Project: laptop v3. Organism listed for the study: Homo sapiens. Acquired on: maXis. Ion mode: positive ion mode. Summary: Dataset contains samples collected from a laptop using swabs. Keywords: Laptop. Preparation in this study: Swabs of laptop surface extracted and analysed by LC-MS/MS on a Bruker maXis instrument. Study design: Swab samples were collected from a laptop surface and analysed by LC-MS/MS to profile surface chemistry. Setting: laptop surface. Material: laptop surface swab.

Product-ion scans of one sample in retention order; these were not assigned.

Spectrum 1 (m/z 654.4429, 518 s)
- +++ [above 40% of base peak]: 173.153 401.225 654.442
- ++ [10-40%]: 115.111 174.157 185.132 214.158 231.195 241.105 243.178 289.234 311.220 313.186 347.270 371.236 399.208 402.230 411.358 412.376 429.278 445.309 485.348 543.380 651.406 651.547 652.432 652.516 652.939

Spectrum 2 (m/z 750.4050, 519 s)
- +++ [above 40% of base peak]: 709.382 710.383 711.379
- ++ [10-40%]: 333.067 487.173 669.467 669.963 693.348 694.354 695.344 712.385 748.519
- + [below 10%]: 164.920 191.139 226.947 317.048 387.217 441.299 473.150 523.218 637.289 654.320 655.308 670.471 685.417 696.359 710.528 712.991

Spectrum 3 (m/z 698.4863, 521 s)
- +++ [above 40% of base peak]: 669.463 698.485
- ++ [10-40%]: 669.968
- + [below 10%]: 137.852 226.952 261.187 265.965 294.938 317.170 362.917 417.222 418.228 443.278 629.433 631.435 631.500 632.465 661.450 669.395 670.459 673.197 674.684 694.977 695.522 696.511 696.552 696.656 696.830

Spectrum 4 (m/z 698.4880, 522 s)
- +++ [above 40% of base peak]: 698.486
- ++ [10-40%]: 669.464
- + [below 10%]: 128.077 226.951 401.214 411.241 417.221 430.919 444.321 481.324 543.397 558.328 566.897 576.367 669.966 670.014 670.470 672.787 678.465 679.657 680.160 680.860 691.465 695.501 695.666 695.951 696.475 696.968

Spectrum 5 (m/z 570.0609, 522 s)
- +++ [above 40% of base peak]: 570.057
- ++ [10-40%]: 158.965 226.951
- + [below 10%]: 114.095 121.095 157.087 160.957 227.952 228.962 237.182 261.104 261.145 289.233 305.241 328.236 329.227 344.075 365.139 431.278 437.266 467.410 501.431 503.254 505.402 552.278 567.892 568.412

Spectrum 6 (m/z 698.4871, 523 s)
- +++ [above 40% of base peak]: 698.486
- + [below 10%]: 226.951 311.291 317.174 362.921 389.249 417.221 418.215 419.238 430.911 445.252 646.036 669.466 669.969 673.145 673.466 677.461 683.955 695.511 695.979 696.385 696.467 696.524 696.641 696.776 696.815 696.915 696.954

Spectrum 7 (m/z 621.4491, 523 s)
- +++ [above 40% of base peak]: 619.458 621.451
- ++ [10-40%]: 164.921 167.106 211.097 363.224 618.433
- + [below 10%]: 105.071 125.057 168.112 183.106 195.102 197.975 249.103 284.924 333.139 340.363 350.195 365.248 432.336 433.335 451.350 519.400 534.315 545.003 596.069 600.420 617.950

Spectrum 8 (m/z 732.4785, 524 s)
- +++ [above 40% of base peak]: 698.487 698.985
- ++ [10-40%]: 699.489 699.985 729.535 730.533
- + [below 10%]: 207.150 226.955 279.080 327.037 362.925 405.980 475.371 498.901 526.324 645.435 669.951 697.490 697.976 698.711 699.553 700.065 700.489 702.810 708.478 716.641 729.997 730.317

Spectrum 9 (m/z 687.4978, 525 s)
- +++ [above 40% of base peak]: 173.155 685.439 685.504
- ++ [10-40%]: 115.112 145.103 185.130 214.153 231.193 233.174 243.169 271.920 301.722 330.253 331.218 371.232 401.207 402.233 403.245 429.259 429.291 430.285 533.431 669.083 677.482 683.957 684.477 684.970 685.972

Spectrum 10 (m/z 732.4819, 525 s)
- +++ [above 40% of base peak]: 698.488 698.989
- ++ [10-40%]: 699.491 699.987
- + [below 10%]: 226.948 279.101 417.229 628.987 697.476 697.985 698.346 699.193 699.350 700.496 729.535 730.476 730.534

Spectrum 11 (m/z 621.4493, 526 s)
- +++ [above 40% of base peak]: 621.449
- ++ [10-40%]: 139.121 159.080 164.917 168.889 170.184 241.202 359.383 361.240 486.785 495.315 604.056 617.465 618.435 619.392 619.448
- + [below 10%]: 129.083 133.103 142.940 243.942 297.184 313.143 391.319 411.363 440.152 474.327 510.350 560.482

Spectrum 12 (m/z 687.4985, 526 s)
- +++ [above 40% of base peak]: 173.152 214.151 683.962 684.472 685.443 685.497 687.505
- ++ [10-40%]: 116.115 117.092 164.921 185.134 231.194 243.178 265.954 371.246 401.229 402.229 403.255 429.274 487.330 601.422 617.471 666.805 683.475 683.759 684.917 684.977 685.996

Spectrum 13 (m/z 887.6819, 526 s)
- +++ [above 40% of base peak]: 887.681
- + [below 10%]: 108.093 164.921 226.955 233.075 265.966 323.187 365.134 367.243 385.258 403.244 433.284 515.376 532.364 545.413 583.440 591.518 603.352 604.363 618.460 629.397 629.420 631.410 803.011 846.909 849.596 874.525 885.642

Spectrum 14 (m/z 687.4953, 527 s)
- +++ [above 40% of base peak]: 115.114 173.154 185.134 214.154 231.194 401.224 683.963 684.472 685.443 685.502 687.497
- ++ [10-40%]: 115.069 117.090 164.922 174.152 243.178 290.250 347.275 369.262 377.224 385.261 387.280 402.230 403.235 427.298 429.289 488.325 684.972

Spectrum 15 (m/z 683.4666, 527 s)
- +++ [above 40% of base peak]: 173.154 401.227 683.471
- ++ [10-40%]: 185.134 214.155 271.918 399.207 402.235 429.274 680.530 681.527
- + [below 10%]: 226.957 231.188 243.174 243.995 255.156 272.196 272.699 361.243 369.254 371.253 430.272 606.046 617.431 668.435 680.081 680.394 681.475

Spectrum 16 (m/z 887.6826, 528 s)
- +++ [above 40% of base peak]: 887.683
- + [below 10%]: 129.985 885.620

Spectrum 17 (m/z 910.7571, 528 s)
- +++ [above 40% of base peak]: 226.953
- ++ [10-40%]: 145.121 158.962 214.177 217.121 217.184 255.061 268.126 300.891 304.976 347.173 362.931 392.193 466.294 490.812 513.312 531.328 564.345 629.413 631.407 641.441 734.807 791.502 844.598 874.109 882.103 907.666 908.621

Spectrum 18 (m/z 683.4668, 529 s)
- +++ [above 40% of base peak]: 173.151 683.467
- ++ [10-40%]: 117.089 185.138 214.154 231.193 243.179 272.194 289.232 371.242 401.222 403.250 430.288 487.332 543.401 545.359 545.436
- + [below 10%]: 232.203 347.268 369.260 401.279 429.284 453.197 503.346 642.474 661.115 680.492 680.732

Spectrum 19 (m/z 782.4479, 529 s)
- +++ [above 40% of base peak]: 698.487 698.989 699.497
- ++ [10-40%]: 158.964 164.924 226.954 265.973 272.192 362.929 469.921 478.290 485.299 501.284 503.307 581.699 588.418 647.276 681.178 698.391 698.601 699.995 749.498 751.987 764.141 779.037 779.560 780.549 780.602

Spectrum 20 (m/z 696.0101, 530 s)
- +++ [above 40% of base peak]: 693.461 694.140

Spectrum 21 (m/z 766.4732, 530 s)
- +++ [above 40% of base peak]: 698.486 698.992
- ++ [10-40%]: 226.952 362.925 430.915 699.487 699.999 763.513 764.025 764.526 764.576
- + [below 10%]: 158.964 169.094 251.086 251.160 354.234 498.903 539.291 589.525 658.913 683.495 694.675 697.902 716.499 730.990 734.984 743.733 762.822

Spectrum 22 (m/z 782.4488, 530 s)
- +++ [above 40% of base peak]: 698.488 698.989
- ++ [10-40%]: 226.949 232.911 265.963 362.929 499.268 647.255 647.456 699.484 768.456 778.549 779.014 780.027 780.557
- + [below 10%]: 305.134 315.170 320.199 499.368 503.331 686.435 698.120 717.452 744.850 754.809 779.525 779.604 780.869

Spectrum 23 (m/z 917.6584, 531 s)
- +++ [above 40% of base peak]: 226.954 915.681 917.654
- ++ [10-40%]: 71.062 125.095 155.124 158.968 164.915 313.988 317.210 341.932 362.929 591.445 605.889 631.421 633.431 698.992 708.140 730.505 748.016 777.057 783.568 913.629 913.720 914.620 914.679 914.747 915.581

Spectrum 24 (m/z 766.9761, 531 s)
- +++ [above 40% of base peak]: 226.951 698.487 698.987 699.493
- ++ [10-40%]: 362.925 430.918 699.988 733.497 763.525 764.031 764.514 765.023
- + [below 10%]: 217.167 226.979 415.255 452.278 498.883 562.407 566.873 567.878 589.464 631.583 655.084 698.831 699.645 700.507 730.935 764.654

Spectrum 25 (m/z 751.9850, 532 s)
- +++ [above 40% of base peak]: 698.485 698.990 709.378 711.389 748.500 749.524
- ++ [10-40%]: 163.112 184.064 215.144 226.948 365.125 423.235 430.902 469.272 507.036 671.942 673.761 693.370 699.469 699.512 703.143 710.378 729.128 731.491 734.288 748.563 749.450 750.021

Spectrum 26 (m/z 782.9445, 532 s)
- +++ [above 40% of base peak]: 698.482 698.988
- ++ [10-40%]: 226.948 266.971 304.973 307.151 469.934 501.286 698.579 699.500 699.992 756.853 779.496 779.544 780.021 780.516 780.583 781.044
- + [below 10%]: 131.081 151.116 322.737 644.637 646.678 669.911 714.530 749.494 754.240 762.453

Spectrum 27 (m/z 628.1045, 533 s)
- +++ [above 40% of base peak]: 628.099
- ++ [10-40%]: 123.082 158.978 209.118 211.100 225.163 226.949 283.151 341.210 343.215 345.203 347.221 377.260 395.357 557.018 558.417 567.409 581.712 582.412 610.078 624.459 624.730 624.954 625.444 625.940 626.078 626.391 626.442

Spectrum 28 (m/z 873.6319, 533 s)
- +++ [above 40% of base peak]: 226.954 873.628
- ++ [10-40%]: 158.963 265.958 330.235 362.918 430.913 587.345 613.416 615.390 650.400 736.547 828.137 838.535 843.597 844.085 844.574 857.402 861.092 870.656 870.742 871.116 871.623 872.070
- + [below 10%]: 221.082 294.932 302.216 617.408

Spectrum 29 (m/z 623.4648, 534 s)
- +++ [above 40% of base peak]: 211.093 623.468
- ++ [10-40%]: 133.099 147.119 199.093 199.146 211.132 212.099 239.169 243.169 273.176 341.201 395.359
- + [below 10%]: 95.086 105.074 109.096 145.098 151.140 159.822 171.103 197.128 225.142 309.214 342.196 343.178 388.821 596.105 600.395

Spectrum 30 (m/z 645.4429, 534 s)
- +++ [above 40% of base peak]: 233.075
- ++ [10-40%]: 119.085 129.986 221.147 239.949 243.939 261.151 265.966 266.010 310.898 332.188 345.242 347.213 359.188 359.224 365.133 385.237 391.244 401.246 415.323 474.283 517.326 600.585 621.429 630.772 643.092 643.461 643.494

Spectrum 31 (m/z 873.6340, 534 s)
- +++ [above 40% of base peak]: 873.631
- ++ [10-40%]: 158.959 210.191 226.951 244.066 265.961 320.967 362.932 401.931 430.920 585.328 587.330 587.348 589.371 589.424 615.410 617.428 618.428 692.400 837.558 838.038 843.585 870.596 870.641 871.546 871.620 871.699 872.106

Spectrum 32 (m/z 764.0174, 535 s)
- +++ [above 40% of base peak]: 698.486 698.985 764.015
- ++ [10-40%]: 158.962 265.963 295.680 352.887 362.929 367.223 418.763 648.899 696.808 699.488 699.987 710.389 727.501 728.011 730.477 732.241 739.350 760.230 760.528 761.495 761.547 761.573 761.586 762.238 762.507

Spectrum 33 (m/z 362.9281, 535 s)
- +++ [above 40% of base peak]: 158.967 226.952
- ++ [10-40%]: 64.886 90.977 129.984 145.096 156.947 157.067 161.021 191.073 213.005 223.088 227.958 235.147 243.116 279.768 283.051 298.185 318.205 331.200 333.174 345.215 347.202 360.231 361.190 361.233 361.256 361.296

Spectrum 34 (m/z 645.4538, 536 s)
- +++ [above 40% of base peak]: 645.458
- ++ [10-40%]: 46.907 135.123 161.100 185.133 209.060 211.182 215.176 233.081 261.151 274.934 319.178 321.171 358.200 359.205 361.201 361.236 364.148 389.229 575.380 601.073 624.418 641.481 642.440 642.927 643.439 643.477 643.514

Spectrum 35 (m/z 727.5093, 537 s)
- +++ [above 40% of base peak]: 698.488 727.508
- ++ [10-40%]: 698.987
- + [below 10%]: 226.950 262.252 280.262 284.174 528.517 546.522 547.517 593.451 594.460 657.453 663.462 683.443 685.434 686.419 699.493 708.591 709.593 723.545 723.616 724.433 724.571 725.500 725.542 725.967 726.003

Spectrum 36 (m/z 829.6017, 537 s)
- +++ [above 40% of base peak]: 829.591
- ++ [10-40%]: 151.119 164.923 186.207 226.952 333.153 362.935 379.229 480.750 517.302 519.295 533.371 548.364 571.358 572.365 573.340 637.474 656.491 689.483 793.055 793.522 794.542 795.513 801.615 825.581 826.513 827.576 827.632

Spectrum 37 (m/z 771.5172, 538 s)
- +++ [above 40% of base peak]: 226.951 771.523
- ++ [10-40%]: 130.006 216.971 265.968 294.941 331.198 362.927 363.932 430.909 485.291 498.915 542.301 698.900 740.991 767.530 767.566 768.554 768.592 768.995 769.032 769.560
- + [below 10%]: 119.084 385.164 516.346 641.463 693.449 726.551

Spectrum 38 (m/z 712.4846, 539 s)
- +++ [above 40% of base peak]: 712.479
- ++ [10-40%]: 233.079 265.955 294.953 304.970 372.955 427.204 429.292 469.918 503.348 515.967 599.398 607.452 645.511 647.562 650.533 666.806 667.823 675.962 677.972 681.027 691.482 692.793 694.172 709.573 709.813 710.502 710.584

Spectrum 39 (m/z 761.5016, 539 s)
- +++ [above 40% of base peak]: 727.506 728.009
- ++ [10-40%]: 226.952 728.509 729.020 729.516 758.560
- + [below 10%]: 121.104 265.962 302.738 430.914 630.530 655.429 726.487 726.549 727.002 727.369 727.603 739.523 750.837 757.557 757.598 757.891 758.490 758.700 758.985 759.481 759.565

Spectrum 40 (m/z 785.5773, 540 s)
- +++ [above 40% of base peak]: 183.104 226.951 502.272 503.290 698.478 728.501 750.504 764.512 782.498 783.210 783.885
- ++ [10-40%]: 164.933 219.061 261.137 265.961 298.281 359.214 387.219 398.282 473.255 481.376 485.310 501.288 530.992 686.433 727.495 746.705 783.600

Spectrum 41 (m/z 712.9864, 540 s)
- +++ [above 40% of base peak]: 712.986
- ++ [10-40%]: 115.109 130.994 158.967 173.150 214.150 233.172 261.151 272.191 294.946 304.973 333.943 363.920 401.228 401.955 446.893 471.209 487.336 559.916 660.964 666.753 666.794 667.113 691.485 701.197 710.483 710.627 710.990

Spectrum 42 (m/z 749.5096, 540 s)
- +++ [above 40% of base peak]: 749.504
- ++ [10-40%]: 226.958 234.084 251.087 265.964 304.966 401.947 420.861 430.922 544.451 683.458 685.425 688.132 709.383 710.398 711.364 711.401 712.482 713.479 716.853 745.493 746.146 746.189 746.512 746.582 746.803 747.497 747.579

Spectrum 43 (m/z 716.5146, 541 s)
- +++ [above 40% of base peak]: 173.153 185.137 712.992 713.485
- ++ [10-40%]: 115.110 214.156 226.956 231.199 255.170 290.254 304.976 362.917 376.208 429.289 430.902 487.329 646.979 652.788 683.948 692.124 692.812 712.488 713.540 713.988 714.460 714.534 714.978 716.515

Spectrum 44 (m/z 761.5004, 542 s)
- +++ [above 40% of base peak]: 727.507 728.008
- ++ [10-40%]: 728.509
- + [below 10%]: 226.950 265.962 726.996 727.120 728.148 729.009 729.510 730.012 736.810 757.558 758.569 761.491

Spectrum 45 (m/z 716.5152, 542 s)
- +++ [above 40% of base peak]: 173.152 214.154 712.981 716.513
- ++ [10-40%]: 158.966 186.149 226.954 231.197 265.959 272.196 301.211 359.246 369.262 428.303 429.274 430.278 487.317 691.474 695.742 696.801 712.489 712.641 713.499 713.990 714.510 714.552 714.931 714.978

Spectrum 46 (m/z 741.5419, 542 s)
- +++ [above 40% of base peak]: 741.545
- ++ [10-40%]: 158.963 226.952 265.962 266.967 362.923 485.284 485.315 705.974 739.545
- + [below 10%]: 197.978 289.243 403.255 429.252 432.910 456.902 469.922 486.280 605.888 674.481 697.526 711.485 716.454 719.106 721.716 738.538 739.388 739.457

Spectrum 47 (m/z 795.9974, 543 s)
- +++ [above 40% of base peak]: 727.508 728.010
- ++ [10-40%]: 226.951 266.974 706.625 728.515 729.010 729.053 792.543 793.200 793.557
- + [below 10%]: 267.152 285.121 292.175 362.934 446.288 498.905 537.923 541.892 604.401 678.464 720.381 729.456 733.580 774.561 776.516 776.865 792.474

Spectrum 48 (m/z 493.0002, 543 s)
- +++ [above 40% of base peak]: 492.999
- ++ [10-40%]: 251.200 287.156 311.210 318.786 429.285 449.275 490.347 491.224 491.418
- + [below 10%]: 144.969 158.971 164.917 181.159 225.004 267.152 294.938 341.839 385.061 453.339 455.369 458.186 459.319 491.335 491.374

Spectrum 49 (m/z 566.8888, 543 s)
- +++ [above 40% of base peak]: 226.951
- ++ [10-40%]: 158.963 189.126 228.952 259.127 265.964 294.937 296.993 299.091 304.973 313.262 362.928 388.875 430.928 497.359 533.813 563.407 564.380 564.425 564.640 565.335 565.372
- + [below 10%]: 114.016 159.971 173.127 222.909 227.961 253.012

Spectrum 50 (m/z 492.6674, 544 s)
- +++ [above 40% of base peak]: 492.666
- ++ [10-40%]: 92.109 133.000 159.107 166.128 193.120 207.058 224.110 239.952 253.177 261.062 265.164 267.989 285.948 286.820 294.921 309.952 315.194 347.243 357.192 386.222 397.776 409.505 423.230 453.178 453.393 473.400 490.308

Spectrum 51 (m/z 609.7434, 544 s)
- +++ [above 40% of base peak]: 609.746
- ++ [10-40%]: 127.073 129.982 158.962 166.194 171.119 200.951 204.989 226.983 251.162 266.925 327.193 329.205 331.223 333.959 365.131 401.927 576.395 589.371 590.728 604.812 606.401 607.435 607.482 607.921
